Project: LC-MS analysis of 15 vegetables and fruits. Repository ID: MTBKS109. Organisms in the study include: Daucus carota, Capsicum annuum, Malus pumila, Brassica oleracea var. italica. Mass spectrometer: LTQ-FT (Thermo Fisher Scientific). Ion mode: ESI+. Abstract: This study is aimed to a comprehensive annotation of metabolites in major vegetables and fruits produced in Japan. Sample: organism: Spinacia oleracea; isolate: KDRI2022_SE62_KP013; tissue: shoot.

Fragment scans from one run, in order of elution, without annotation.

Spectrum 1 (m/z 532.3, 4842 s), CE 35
193.2 <4%>
243.0 <20%>
251.2 <8%>
261.2 <13%>
279.0 <17%>
282.4 <9%>
323.3 <21%>
335.5 <18%>
353.1 <47%>
386.8 <10%>
432.5 <4%>
443.3 <7%>
457.0 <5%>
459.2 <5%>
461.3 <4%>
488.4 <24%>
494.2 <4%>
497.3 <100%>
510.6 <18%>
514.3 <20%>
515.3 <18%>

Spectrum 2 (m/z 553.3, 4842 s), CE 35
205.2 <13%>
217.1 <34%>
226.2 <27%>
228.3 <9%>
275.1 <7%>
277.3 <9%>
293.0 <51%>
297.1 <16%>
299.2 <16%>
305.2 <17%>
317.2 <29%>
319.2 <47%>
331.4 <25%>
335.4 <26%>
339.4 <16%>
344.3 <12%>
355.2 <22%>
365.4 <21%>
373.2 <12%>
376.5 <9%>
379.1 <8%>
382.2 <8%>
403.4 <18%>
411.4 <12%>
461.1 <23%>
465.3 <18%>
476.3 <30%>
478.0 <32%>
497.5 <10%>
507.2 <53%>
508.4 <11%>
516.3 <16%>
519.5 <14%>
534.3 <91%>
535.4 <100%>
536.1 <30%>

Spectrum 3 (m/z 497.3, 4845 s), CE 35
158.9 <7%>
171.1 <6%>
173.1 <7%>
185.0 <6%>
187.0 <6%>
201.1 <5%>
241.1 <4%>
243.2 <11%>
259.2 <6%>
261.3 <22%>
273.2 <5%>
277.2 <4%>
291.2 <4%>
297.3 <5%>
303.2 <6%>
309.2 <6%>
315.2 <8%>
317.3 <10%>
323.2 <5%>
327.4 <8%>
333.2 <9%>
335.2 <100%>
341.3 <7%>
351.2 <18%>
363.2 <5%>
369.3 <24%>
377.3 <7%>
387.3 <9%>
389.4 <5%>
405.2 <8%>
419.3 <5%>
425.2 <4%>
431.3 <5%>
443.4 <38%>
461.4 <25%>
479.3 <43%>

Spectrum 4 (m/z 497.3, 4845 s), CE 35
159.0 <9%>
171.1 <6%>
173.0 <7%>
185.1 <6%>
187.2 <7%>
201.1 <6%>
241.2 <6%>
243.2 <11%>
244.1 <7%>
259.2 <7%>
261.2 <23%>
262.3 <12%>
303.3 <6%>
304.3 <8%>
315.2 <6%>
317.3 <9%>
318.3 <7%>
327.4 <7%>
333.3 <11%>
334.5 <9%>
335.3 <100%>
336.3 <85%>
351.3 <21%>
352.2 <17%>
369.4 <20%>
370.3 <15%>
387.3 <7%>
388.3 <8%>
405.2 <10%>
406.2 <6%>
443.3 <28%>
444.4 <40%>
461.2 <23%>
462.4 <29%>
479.3 <34%>
480.4 <44%>

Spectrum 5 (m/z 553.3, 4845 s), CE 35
195.9 <59%>
199.0 <16%>
226.8 <22%>
265.2 <32%>
275.2 <69%>
277.1 <29%>
282.0 <43%>
285.3 <16%>
317.3 <100%>
328.2 <24%>
334.7 <21%>
354.9 <41%>
360.3 <20%>
365.2 <54%>
376.1 <39%>
380.2 <41%>
382.0 <21%>
388.0 <37%>
401.3 <24%>
434.3 <34%>
436.2 <28%>
454.7 <23%>
455.4 <20%>
460.1 <29%>
473.2 <35%>
481.1 <45%>
488.4 <35%>
493.4 <19%>
494.3 <26%>
502.8 <62%>
505.3 <18%>
517.3 <39%>
520.4 <24%>
524.3 <21%>
534.6 <60%>
535.6 <60%>

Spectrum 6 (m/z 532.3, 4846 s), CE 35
275.0 <7%>
277.2 <100%>
317.2 <5%>
335.3 <6%>
353.3 <4%>
354.3 <16%>
453.3 <8%>
498.3 <16%>
515.5 <13%>
525.3 <4%>

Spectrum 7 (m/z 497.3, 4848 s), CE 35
159.1 <7%>
171.0 <7%>
173.1 <10%>
183.0 <7%>
185.1 <8%>
199.1 <6%>
201.2 <7%>
243.2 <16%>
259.2 <6%>
261.2 <25%>
262.3 <13%>
303.3 <8%>
315.3 <7%>
316.3 <6%>
317.3 <6%>
318.3 <7%>
327.3 <7%>
333.3 <8%>
334.4 <10%>
335.3 <100%>
336.3 <68%>
351.2 <16%>
352.3 <14%>
369.3 <16%>
370.3 <18%>
377.3 <8%>
387.3 <7%>
405.3 <10%>
406.3 <7%>
425.3 <6%>
443.3 <32%>
444.3 <34%>
461.3 <23%>
462.3 <26%>
479.2 <31%>
480.3 <38%>

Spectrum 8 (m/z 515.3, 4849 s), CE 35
183.0 <10%>
195.0 <10%>
221.2 <7%>
257.4 <7%>
259.1 <6%>
261.2 <12%>
274.9 <12%>
277.4 <24%>
279.3 <18%>
329.3 <11%>
333.2 <5%>
341.0 <4%>
349.4 <4%>
353.1 <39%>
367.3 <6%>
373.0 <10%>
377.7 <7%>
387.2 <10%>
389.4 <14%>
393.2 <4%>
394.3 <6%>
399.4 <6%>
419.4 <15%>
423.4 <5%>
437.3 <8%>
461.2 <23%>
479.2 <51%>
481.2 <11%>
484.7 <9%>
497.2 <100%>
497.9 <8%>
506.1 <11%>
515.4 <4%>

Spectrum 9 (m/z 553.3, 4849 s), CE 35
175.1 <9%>
185.0 <11%>
202.9 <27%>
227.0 <10%>
237.4 <8%>
241.1 <12%>
275.2 <14%>
293.0 <42%>
317.3 <50%>
335.4 <12%>
339.3 <14%>
341.4 <21%>
351.1 <8%>
367.3 <7%>
376.2 <16%>
380.1 <9%>
382.2 <26%>
383.3 <30%>
391.2 <18%>
399.3 <11%>
409.3 <13%>
414.2 <12%>
436.5 <19%>
461.5 <16%>
471.2 <20%>
472.3 <33%>
504.3 <10%>
506.3 <9%>
507.6 <17%>
517.3 <24%>
521.0 <21%>
522.5 <23%>
527.8 <35%>
534.2 <24%>
535.2 <100%>
539.2 <12%>

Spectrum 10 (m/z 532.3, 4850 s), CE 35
275.0 <4%>
277.1 <100%>
317.3 <4%>
335.3 <12%>
354.3 <8%>
474.2 <4%>
498.3 <23%>
515.3 <5%>
516.3 <7%>

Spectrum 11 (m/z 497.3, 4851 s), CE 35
159.0 <8%>
173.1 <6%>
183.0 <8%>
187.1 <8%>
243.2 <13%>
244.2 <8%>
260.2 <9%>
261.2 <20%>
262.3 <21%>
286.2 <6%>
303.3 <11%>
316.2 <11%>
318.3 <6%>
327.3 <7%>
328.2 <9%>
334.3 <10%>
335.4 <81%>
336.3 <100%>
342.4 <7%>
351.3 <14%>
352.3 <24%>
364.2 <7%>
369.4 <12%>
370.3 <25%>
377.4 <6%>
387.3 <7%>
388.3 <9%>
406.3 <13%>
420.4 <7%>
426.2 <10%>
443.3 <18%>
444.4 <43%>
461.2 <8%>
462.3 <40%>
479.4 <19%>
480.4 <58%>

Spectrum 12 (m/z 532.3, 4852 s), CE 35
277.2 <100%>
335.4 <6%>
354.2 <10%>
453.4 <9%>
498.3 <19%>
515.3 <4%>
525.3 <12%>

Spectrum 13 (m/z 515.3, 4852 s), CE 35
163.3 <4%>
182.9 <5%>
200.9 <5%>
243.1 <14%>
291.2 <4%>
304.6 <7%>
323.1 <11%>
327.2 <5%>
333.3 <4%>
335.3 <14%>
345.1 <7%>
351.6 <6%>
353.2 <25%>
389.6 <13%>
403.3 <6%>
405.1 <7%>
414.9 <4%>
419.4 <11%>
423.4 <29%>
439.3 <12%>
443.3 <15%>
449.3 <5%>
459.6 <7%>
461.4 <14%>
478.9 <18%>
487.4 <4%>
497.4 <100%>

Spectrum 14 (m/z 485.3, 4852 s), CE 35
229.0 <17%>
285.2 <18%>
291.4 <91%>
305.1 <14%>
313.2 <19%>
325.5 <28%>
359.3 <23%>
369.3 <24%>
408.2 <14%>
441.2 <46%>
443.4 <12%>
454.2 <22%>
455.3 <35%>
456.3 <38%>
457.2 <27%>
467.2 <100%>
468.3 <31%>
485.3 <11%>

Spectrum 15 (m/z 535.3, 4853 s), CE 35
184.9 <22%>
203.0 <98%>
204.0 <9%>
243.6 <4%>
259.0 <84%>
260.1 <4%>
279.6 <33%>
281.4 <7%>
323.5 <5%>
333.7 <8%>
335.3 <4%>
337.3 <8%>
357.2 <6%>
358.3 <8%>
361.2 <31%>
362.2 <6%>
375.3 <100%>
376.3 <12%>
429.3 <7%>
463.4 <7%>
481.4 <15%>
510.5 <5%>
518.3 <13%>
519.3 <23%>

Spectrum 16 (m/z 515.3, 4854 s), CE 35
209.1 <5%>
213.1 <7%>
215.0 <7%>
223.1 <5%>
241.1 <5%>
261.3 <25%>
279.2 <13%>
289.6 <11%>
291.3 <19%>
297.2 <8%>
303.3 <5%>
322.9 <9%>
331.3 <7%>
353.3 <27%>
355.3 <7%>
357.3 <7%>
377.4 <5%>
379.2 <7%>
387.4 <4%>
389.2 <10%>
391.0 <6%>
395.2 <17%>
411.5 <8%>
413.5 <7%>
419.3 <6%>
423.3 <23%>
424.4 <7%>
426.9 <5%>
442.7 <4%>
459.4 <5%>
461.3 <11%>
476.0 <6%>
479.2 <14%>
497.4 <100%>
506.9 <7%>

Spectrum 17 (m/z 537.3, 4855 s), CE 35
157.0 <6%>
184.8 <32%>
203.0 <83%>
259.2 <96%>
277.0 <6%>
279.2 <26%>
297.1 <4%>
301.3 <5%>
335.4 <6%>
357.4 <8%>
361.1 <49%>
375.3 <100%>
376.2 <10%>
397.3 <6%>
421.3 <5%>
491.2 <9%>
501.4 <8%>
505.3 <5%>
519.3 <31%>

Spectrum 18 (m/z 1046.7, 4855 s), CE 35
658.2 <58%>
684.7 <67%>
722.8 <95%>
738.4 <35%>
884.1 <71%>
930.0 <41%>
1029.0 <100%>

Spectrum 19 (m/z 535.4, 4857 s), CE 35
185.0 <23%>
203.0 <97%>
204.0 <16%>
259.0 <95%>
279.6 <26%>
335.5 <5%>
357.3 <8%>
360.0 <4%>
361.1 <53%>
371.0 <5%>
375.2 <100%>
417.4 <5%>
429.1 <7%>
456.2 <9%>
473.4 <5%>
479.3 <8%>
481.4 <7%>
501.4 <7%>
519.3 <26%>

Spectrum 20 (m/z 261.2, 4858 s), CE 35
92.8 <5%>
95.0 <4%>
104.9 <4%>
106.9 <6%>
119.0 <4%>
121.0 <12%>
131.0 <6%>
133.0 <6%>
135.0 <20%>
145.0 <8%>
146.9 <10%>
149.1 <23%>
159.1 <10%>
161.0 <14%>
163.1 <15%>
173.1 <13%>
175.1 <5%>
187.2 <9%>
201.1 <5%>
243.1 <100%>

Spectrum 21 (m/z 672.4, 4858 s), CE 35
313.3 <23%>
320.4 <6%>
330.5 <10%>
331.1 <100%>
351.1 <4%>
492.3 <18%>
505.5 <9%>
574.6 <5%>
612.4 <8%>
636.8 <6%>
637.4 <6%>
640.3 <11%>
654.1 <20%>
654.9 <19%>
655.7 <5%>

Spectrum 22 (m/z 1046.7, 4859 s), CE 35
310.5 <39%>
462.1 <10%>
486.1 <9%>
539.6 <13%>
561.3 <15%>
566.6 <29%>
737.5 <13%>
742.1 <25%>
792.4 <14%>
885.0 <23%>
963.4 <60%>
984.9 <100%>
999.7 <33%>
1010.4 <15%>
1014.5 <19%>

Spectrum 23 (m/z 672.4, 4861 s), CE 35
313.3 <68%>
330.6 <27%>
331.2 <100%>
345.1 <4%>
347.1 <8%>
393.4 <6%>
415.0 <6%>
492.0 <27%>
492.8 <39%>
513.3 <5%>
574.4 <4%>
581.2 <4%>
582.2 <5%>
585.2 <7%>
588.5 <4%>
595.3 <5%>
612.3 <11%>
613.3 <9%>
623.5 <5%>
626.2 <7%>
635.6 <4%>
637.3 <15%>
640.4 <29%>
653.7 <25%>
654.7 <41%>
655.8 <13%>
658.3 <5%>

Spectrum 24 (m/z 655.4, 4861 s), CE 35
271.1 <7%>
303.1 <8%>
331.2 <11%>
353.6 <14%>
389.5 <6%>
409.5 <6%>
442.4 <6%>
447.6 <6%>
455.5 <8%>
461.5 <11%>
466.0 <7%>
475.6 <6%>
483.3 <6%>
488.2 <6%>
492.9 <14%>
502.0 <10%>
518.1 <19%>
532.0 <29%>
557.3 <6%>
565.1 <6%>
566.4 <10%>
567.4 <6%>
579.4 <11%>
593.4 <7%>
595.4 <11%>
596.3 <14%>
606.2 <6%>
611.3 <6%>
613.2 <9%>
619.4 <16%>
622.5 <53%>
623.3 <25%>
636.7 <33%>
637.4 <100%>
638.4 <15%>
639.4 <12%>

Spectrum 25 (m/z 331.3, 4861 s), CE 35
313.3 <100%>

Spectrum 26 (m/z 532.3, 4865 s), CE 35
160.9 <4%>
165.1 <6%>
172.1 <4%>
184.0 <6%>
205.1 <7%>
261.1 <12%>
279.2 <6%>
282.0 <21%>
332.4 <9%>
333.3 <4%>
353.4 <46%>
354.9 <6%>
371.3 <11%>
388.1 <5%>
392.6 <7%>
423.1 <6%>
441.3 <4%>
448.6 <4%>
457.0 <8%>
458.4 <4%>
463.3 <4%>
469.6 <7%>
483.2 <11%>
487.4 <26%>
490.1 <16%>
497.3 <100%>
500.1 <41%>
501.2 <10%>
505.1 <8%>
505.7 <6%>
514.5 <69%>
515.2 <61%>

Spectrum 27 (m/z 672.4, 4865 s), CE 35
313.3 <36%>
331.0 <100%>
475.3 <5%>
491.9 <9%>
492.7 <26%>
637.3 <15%>
653.5 <7%>
654.4 <29%>

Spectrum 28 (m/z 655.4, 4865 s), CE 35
185.1 <7%>
261.1 <9%>
289.3 <10%>
295.2 <9%>
309.0 <5%>
324.3 <10%>
353.4 <6%>
383.2 <9%>
385.4 <5%>
387.2 <7%>
403.0 <5%>
445.2 <5%>
461.5 <5%>
470.2 <4%>
483.5 <7%>
490.3 <9%>
518.0 <15%>
522.9 <9%>
523.6 <6%>
532.3 <10%>
551.4 <5%>
564.4 <9%>
565.3 <12%>
566.7 <7%>
581.2 <8%>
583.0 <6%>
591.3 <13%>
594.2 <8%>
595.4 <40%>
605.2 <12%>
606.1 <12%>
622.2 <45%>
623.3 <48%>
631.6 <14%>
636.8 <92%>
637.5 <100%>

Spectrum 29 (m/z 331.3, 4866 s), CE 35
313.2 <100%>

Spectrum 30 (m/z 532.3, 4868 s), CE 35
250.1 <8%>
261.3 <14%>
276.0 <5%>
282.4 <15%>
305.1 <7%>
307.2 <5%>
308.2 <5%>
330.2 <4%>
332.2 <6%>
335.1 <14%>
353.2 <100%>
353.8 <4%>
360.3 <5%>
371.2 <9%>
376.2 <12%>
385.8 <5%>
419.6 <10%>
441.2 <8%>
446.3 <13%>
454.3 <9%>
482.9 <7%>
486.3 <6%>
497.1 <57%>
500.2 <51%>
501.3 <12%>
514.2 <28%>
515.0 <34%>
523.2 <7%>
529.2 <7%>
532.6 <22%>

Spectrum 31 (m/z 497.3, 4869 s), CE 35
159.0 <5%>
171.0 <6%>
173.1 <6%>
175.1 <5%>
183.1 <5%>
187.1 <5%>
199.1 <4%>
201.1 <5%>
209.1 <4%>
241.3 <4%>
243.2 <12%>
261.2 <16%>
267.2 <4%>
277.2 <4%>
285.2 <4%>
303.3 <10%>
309.3 <4%>
315.2 <8%>
317.2 <7%>
327.3 <9%>
333.3 <7%>
335.2 <100%>
341.3 <7%>
345.3 <4%>
351.2 <16%>
363.3 <5%>
369.3 <21%>
377.4 <5%>
387.3 <7%>
405.3 <7%>
425.2 <7%>
431.2 <4%>
443.3 <35%>
461.3 <27%>
479.2 <42%>

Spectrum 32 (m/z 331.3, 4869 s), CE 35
313.2 <100%>

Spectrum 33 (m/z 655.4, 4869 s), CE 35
195.4 <5%>
257.0 <9%>
299.3 <7%>
308.5 <7%>
323.4 <6%>
331.2 <11%>
382.4 <7%>
383.2 <5%>
402.3 <15%>
411.5 <12%>
449.1 <6%>
462.7 <5%>
475.7 <7%>
489.6 <7%>
490.4 <5%>
491.5 <6%>
501.0 <6%>
514.4 <12%>
518.6 <5%>
532.2 <97%>
532.9 <6%>
541.1 <7%>
557.4 <11%>
567.5 <6%>
575.8 <8%>
578.9 <6%>
581.2 <9%>
591.0 <27%>
595.4 <30%>
609.4 <16%>
622.1 <17%>
623.1 <100%>
627.4 <5%>
636.6 <15%>
637.5 <88%>
646.2 <13%>

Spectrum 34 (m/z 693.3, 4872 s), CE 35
233.2 <17%>
253.3 <21%>
275.0 <23%>
284.1 <26%>
287.0 <17%>
292.9 <31%>
321.0 <17%>
337.3 <15%>
345.6 <15%>
347.2 <80%>
349.5 <45%>
392.2 <15%>
437.1 <83%>
480.0 <30%>
520.5 <33%>
530.3 <31%>
531.2 <76%>
538.7 <15%>
544.6 <23%>
551.3 <43%>
570.9 <33%>
576.9 <19%>
594.3 <16%>
595.5 <31%>
608.1 <24%>
612.2 <26%>
620.7 <41%>
626.4 <18%>
639.7 <30%>
643.2 <52%>
658.5 <22%>
661.8 <22%>
674.1 <43%>
675.2 <100%>
683.3 <27%>
693.6 <35%>

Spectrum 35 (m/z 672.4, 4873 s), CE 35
217.0 <4%>
313.3 <21%>
314.4 <19%>
324.4 <4%>
331.1 <33%>
332.2 <66%>
366.4 <5%>
369.1 <5%>
371.5 <7%>
394.8 <15%>
402.2 <12%>
411.4 <12%>
449.2 <7%>
451.3 <5%>
453.1 <5%>
490.5 <5%>
492.7 <5%>
493.6 <25%>
502.1 <9%>
511.2 <12%>
528.1 <5%>
551.3 <4%>
581.0 <10%>
583.1 <7%>
597.5 <9%>
613.6 <15%>
629.0 <12%>
637.0 <4%>
638.1 <10%>
641.0 <100%>
646.5 <4%>
649.7 <10%>
654.6 <10%>
655.4 <36%>
658.1 <4%>

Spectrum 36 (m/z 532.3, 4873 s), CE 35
173.9 <5%>
177.0 <6%>
220.3 <7%>
238.1 <6%>
262.3 <6%>
264.1 <5%>
268.0 <6%>
282.5 <11%>
284.3 <7%>
285.6 <5%>
314.2 <5%>
335.4 <9%>
353.1 <44%>
395.0 <6%>
431.1 <9%>
439.3 <5%>
465.5 <6%>
470.6 <13%>
473.4 <9%>
485.7 <7%>
497.2 <43%>
500.3 <100%>
514.4 <32%>
515.3 <18%>

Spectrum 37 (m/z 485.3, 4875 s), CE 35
176.9 <13%>
197.0 <23%>
202.3 <14%>
227.2 <11%>
237.1 <45%>
252.0 <18%>
255.1 <7%>
277.1 <19%>
281.1 <7%>
310.5 <32%>
313.1 <21%>
328.1 <23%>
339.9 <12%>
351.3 <18%>
359.3 <20%>
371.2 <10%>
383.6 <9%>
387.3 <19%>
402.2 <16%>
407.0 <53%>
409.2 <12%>
422.2 <42%>
423.4 <32%>
444.1 <8%>
449.4 <85%>
458.2 <6%>
466.4 <29%>
467.4 <100%>
469.4 <15%>

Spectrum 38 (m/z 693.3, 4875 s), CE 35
225.9 <15%>
267.5 <8%>
271.0 <10%>
321.1 <7%>
362.4 <12%>
365.2 <9%>
403.9 <8%>
433.2 <20%>
451.5 <10%>
455.4 <23%>
457.6 <8%>
470.3 <15%>
517.6 <11%>
519.3 <18%>
531.3 <11%>
545.1 <10%>
551.7 <9%>
555.0 <9%>
556.0 <8%>
562.2 <21%>
563.1 <15%>
571.1 <55%>
573.3 <10%>
581.4 <11%>
585.7 <19%>
589.4 <13%>
590.5 <8%>
601.0 <10%>
612.7 <42%>
627.2 <7%>
648.5 <17%>
658.6 <33%>
661.4 <11%>
674.9 <100%>
675.7 <17%>
684.8 <7%>

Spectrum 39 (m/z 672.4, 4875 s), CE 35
247.4 <5%>
279.4 <6%>
302.4 <13%>
313.2 <11%>
314.3 <23%>
331.0 <37%>
332.2 <69%>
379.1 <9%>
382.8 <5%>
444.2 <6%>
493.6 <17%>
518.4 <14%>
519.7 <11%>
541.3 <11%>
550.0 <6%>
559.3 <5%>
565.3 <6%>
572.6 <5%>
575.6 <6%>
581.2 <14%>
592.5 <9%>
597.0 <7%>
599.4 <9%>
613.3 <18%>
614.5 <7%>
615.4 <5%>
623.2 <11%>
625.1 <8%>
627.1 <5%>
631.0 <9%>
637.4 <28%>
641.2 <79%>
650.4 <20%>
655.1 <100%>
655.9 <8%>
656.6 <9%>

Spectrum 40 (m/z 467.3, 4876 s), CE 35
211.0 <5%>
218.3 <6%>
237.0 <6%>
247.0 <6%>
261.5 <7%>
265.5 <5%>
313.3 <6%>
321.2 <4%>
323.3 <5%>
325.4 <11%>
375.3 <10%>
381.1 <8%>
386.8 <4%>
389.3 <6%>
393.1 <6%>
421.3 <6%>
423.7 <4%>
449.2 <100%>
450.2 <7%>
